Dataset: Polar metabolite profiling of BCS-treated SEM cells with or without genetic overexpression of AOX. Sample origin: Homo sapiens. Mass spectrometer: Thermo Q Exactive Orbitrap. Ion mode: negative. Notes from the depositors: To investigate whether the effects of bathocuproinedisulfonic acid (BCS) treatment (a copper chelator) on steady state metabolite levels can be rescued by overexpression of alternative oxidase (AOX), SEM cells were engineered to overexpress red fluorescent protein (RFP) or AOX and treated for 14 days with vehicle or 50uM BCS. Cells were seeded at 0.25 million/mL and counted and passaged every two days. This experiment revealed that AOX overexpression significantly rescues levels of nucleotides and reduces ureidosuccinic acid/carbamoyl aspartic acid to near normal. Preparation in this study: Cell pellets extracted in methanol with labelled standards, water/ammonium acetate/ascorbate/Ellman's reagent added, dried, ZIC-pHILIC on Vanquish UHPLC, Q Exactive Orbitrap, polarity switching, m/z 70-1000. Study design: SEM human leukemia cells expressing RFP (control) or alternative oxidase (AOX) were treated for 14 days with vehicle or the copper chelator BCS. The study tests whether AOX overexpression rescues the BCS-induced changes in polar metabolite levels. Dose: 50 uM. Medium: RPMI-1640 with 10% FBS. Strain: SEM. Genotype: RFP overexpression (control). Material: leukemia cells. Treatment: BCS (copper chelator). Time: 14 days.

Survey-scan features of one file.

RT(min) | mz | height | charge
8.05 | 287.052 | 2.8e5 | -
8.05 | 133.014 | 1.4e5 | -
8.05 | 393.049 | 9.7e4 | -
8.07 | 160.991 | 2.4e5 | -
8.07 | 226.985 | 1.1e5 | -
8.07 | 135.945 | 9.2e4 | -
8.07 | 100.988 | 7.5e4 | -
8.07 | 222.981 | 6.2e4 | -
8.10 | 257.981 | 8.9e5 | 1
8.10 | 112.988 | 7.8e5 | -
8.10 | 362.053 | 2.2e5 | -
8.10 | 220.983 | 2.1e5 | -
8.10 | 305.023 | 2.0e5 | 1
8.10 | 274.000 | 7.6e4 | -
8.10 | 173.093 | 6.8e4 | -
8.12 | 306.985 | 1.1e6 | 1
8.12 | 364.991 | 8.4e5 | -
8.12 | 380.065 | 5.1e5 | -
8.12 | 266.998 | 1.7e5 | 1
8.12 | 260.992 | 1.0e5 | -
8.12 | 586.993 | 9.4e4 | -
8.12 | 361.058 | 6.7e4 | -
8.12 | 362.041 | 8.1e5 | -
8.12 | 369.013 | 5.6e5 | -
8.12 | 380.051 | 5.4e5 | -
8.12 | 365.054 | 5.3e5 | 1
8.12 | 174.012 | 5.0e5 | -
8.12 | 291.053 | 4.7e5 | 1
8.12 | 197.808 | 4.1e5 | -
8.12 | 349.014 | 3.9e5 | 1
8.12 | 195.811 | 3.5e5 | -
8.12 | 378.049 | 3.4e5 | -
8.12 | 195.051 | 3.1e5 | -
8.12 | 315.033 | 2.5e5 | -
8.12 | 167.021 | 2.0e5 | -
8.12 | 367.070 | 1.9e5 | 1
8.12 | 163.080 | 1.8e5 | -
8.12 | 345.027 | 1.7e5 | -
8.12 | 257.041 | 1.4e5 | -
8.12 | 160.842 | 1.4e5 | -
8.12 | 162.839 | 1.4e5 | -
8.12 | 189.021 | 1.3e5 | -
8.12 | 290.057 | 1.3e5 | -
8.12 | 379.033 | 1.2e5 | -
8.12 | 397.007 | 1.2e5 | -
8.12 | 354.068 | 8.4e4 | -
8.12 | 377.053 | 8.0e4 | -
8.12 | 421.074 | 7.7e4 | -
8.12 | 205.035 | 7.3e4 | -
8.12 | 143.035 | 7.1e4 | -
8.12 | 239.140 | 6.5e4 | -
8.12 | 230.986 | 6.3e4 | -
8.15 | 349.039 | 5.1e5 | 1
8.15 | 373.062 | 2.8e5 | -
8.15 | 377.034 | 2.4e5 | -
8.15 | 446.990 | 2.3e5 | 1
8.15 | 163.016 | 1.6e5 | -
8.15 | 395.044 | 1.5e5 | -
8.15 | 353.036 | 1.4e5 | -
8.15 | 394.009 | 9.4e4 | -
8.15 | 365.013 | 8.7e4 | -
8.15 | 359.048 | 8.2e4 | -
8.17 | 336.062 | 9.2e5 | -
8.17 | 335.076 | 1.1e5 | -
8.17 | 370.016 | 6.7e4 | -
8.17 | 257.981 | 7.0e5 | -
8.17 | 211.001 | 4.8e5 | -
8.17 | 263.058 | 2.7e5 | 1
8.17 | 199.805 | 2.6e5 | -
8.17 | 383.064 | 1.7e5 | -
8.17 | 200.020 | 1.5e5 | -
8.17 | 118.014 | 1.0e5 | -
8.17 | 250.144 | 7.6e4 | -
8.17 | 381.080 | 7.6e4 | -
8.17 | 176.028 | 7.4e4 | -
8.17 | 247.063 | 7.2e4 | -
8.17 | 168.984 | 6.9e4 | -
8.17 | 293.068 | 6.8e4 | -
8.19 | 329.073 | 2.3e5 | -
8.20 | 380.986 | 5.2e5 | 1
8.20 | 339.075 | 4.3e5 | 1
8.20 | 162.970 | 2.1e5 | -
8.20 | 364.057 | 1.4e5 | -
8.20 | 382.067 | 1.0e5 | -
8.20 | 338.078 | 9.2e4 | -
8.20 | 353.090 | 8.0e4 | -
8.20 | 102.976 | 7.0e4 | -
8.20 | 518.963 | 6.3e4 | -
8.22 | 308.051 | 1.4e6 | 1
8.22 | 341.018 | 2.2e5 | 1
8.22 | 308.067 | 9.4e5 | -
8.22 | 299.062 | 2.4e5 | -
8.22 | 277.056 | 1.5e5 | -
8.22 | 181.072 | 9.5e4 | -
8.22 | 349.058 | 8.1e4 | -
8.22 | 561.988 | 7.3e4 | -
8.22 | 507.012 | 6.1e4 | -
8.24 | 357.068 | 2.1e5 | 1
8.25 | 213.981 | 6.3e5 | -
8.25 | 177.040 | 5.1e5 | -
